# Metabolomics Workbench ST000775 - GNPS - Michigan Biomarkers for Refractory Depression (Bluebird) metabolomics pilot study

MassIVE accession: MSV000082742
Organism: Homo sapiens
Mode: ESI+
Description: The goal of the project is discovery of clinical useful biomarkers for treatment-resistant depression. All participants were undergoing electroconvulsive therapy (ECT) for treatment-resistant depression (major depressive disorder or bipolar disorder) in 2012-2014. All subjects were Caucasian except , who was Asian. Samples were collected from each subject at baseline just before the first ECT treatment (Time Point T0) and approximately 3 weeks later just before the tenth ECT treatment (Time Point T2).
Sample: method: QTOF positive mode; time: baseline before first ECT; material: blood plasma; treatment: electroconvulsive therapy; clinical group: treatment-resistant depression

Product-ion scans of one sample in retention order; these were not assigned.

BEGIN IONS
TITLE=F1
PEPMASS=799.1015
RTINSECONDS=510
217.019 61
393.039 2
411.046 100
587.054 7
605.075 30
799.102 17
END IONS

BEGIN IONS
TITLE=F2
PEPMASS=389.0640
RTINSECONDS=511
116.968 27
134.978 4
195.036 100
371.055 20
389.065 6
END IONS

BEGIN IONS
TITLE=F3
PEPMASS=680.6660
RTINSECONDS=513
59.063 17
264.269 1
381.304 3
383.320 4
407.322 3
409.330 2
427.015 1
435.353 1
439.207 1
463.384 2
491.409 1
495.273 4
519.439 2
547.468 1
551.330 4
575.500 4
586.595 1
604.599 6
607.392 5
622.613 1
663.452 17
680.664 100
END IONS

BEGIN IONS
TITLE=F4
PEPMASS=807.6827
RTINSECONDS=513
59.063 5
184.072 2
430.334 1
431.345 1
590.495 1
618.501 1
624.501 1
624.530 1
645.530 2
670.608 1
712.318 1
722.515 2
745.529 3
746.606 1
747.470 1
747.597 10
747.626 2
748.491 1
748.583 3
749.579 1
790.636 1
807.677 100
END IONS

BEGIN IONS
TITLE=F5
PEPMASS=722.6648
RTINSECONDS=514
59.062 6
100.113 4
135.116 2
161.131 4
175.146 2
233.225 2
243.209 3
264.274 2
301.220 4
319.228 7
369.351 100
581.530 4
587.587 2
587.617 2
604.591 2
604.618 3
605.604 31
607.560 6
623.617 13
686.568 3
687.567 9
705.520 2
END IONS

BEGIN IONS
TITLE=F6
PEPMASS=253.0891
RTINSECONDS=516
59.063 43
88.938 3
114.953 2
116.968 75
134.978 8
152.989 3
195.037 100
253.090 10
END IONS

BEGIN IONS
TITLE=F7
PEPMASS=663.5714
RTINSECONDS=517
135.116 5
147.112 3
149.131 4
161.134 4
275.181 4
277.210 6
278.285 28
279.287 14
295.216 5
295.231 3
296.297 3
369.353 62
439.203 12
495.262 34
549.464 4
551.324 29
551.359 10
607.391 30
627.640 11
645.626 69
645.667 11
663.562 100
END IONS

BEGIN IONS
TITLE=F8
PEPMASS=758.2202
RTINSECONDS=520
73.050 1
147.065 2
184.074 7
207.032 1
221.084 3
266.997 1
281.049 18
295.103 1
299.061 1
324.983 1
326.964 2
341.018 8
355.068 6
359.030 1
415.038 5
429.087 9
503.107 12
758.221 100
END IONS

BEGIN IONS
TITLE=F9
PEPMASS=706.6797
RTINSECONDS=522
59.063 11
184.075 2
261.229 2
383.322 2
385.347 11
407.319 7
409.332 6
411.341 7
433.332 7
435.346 4
461.370 2
463.379 2
489.386 2
545.467 2
547.474 11
573.493 10
601.511 8
630.622 2
648.633 4
671.546 2
689.570 6
706.676 100
END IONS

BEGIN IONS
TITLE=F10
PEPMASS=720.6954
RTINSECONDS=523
59.062 12
123.120 1
184.071 4
266.285 1
278.289 2
369.353 4
579.541 31
605.557 2
615.641 1
621.636 1
633.648 2
644.615 1
644.640 5
644.692 2
661.536 1
685.558 2
720.695 100
END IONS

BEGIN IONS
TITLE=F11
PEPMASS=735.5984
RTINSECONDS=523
184.075 4
264.269 21
282.281 3
418.342 2
419.340 6
588.625 3
600.598 5
618.620 100
630.629 7
636.617 11
636.644 18
648.615 3
735.600 63
END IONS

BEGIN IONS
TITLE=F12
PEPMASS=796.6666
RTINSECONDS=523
59.064 12
184.073 53
429.371 8
430.380 16
445.375 8
491.369 10
497.375 20
497.395 33
523.398 57
523.426 16
551.519 22
558.475 20
577.492 13
577.526 24
603.028 31
692.597 12
711.526 22
736.614 100
747.496 13
747.614 8
779.544 23
779.605 16
END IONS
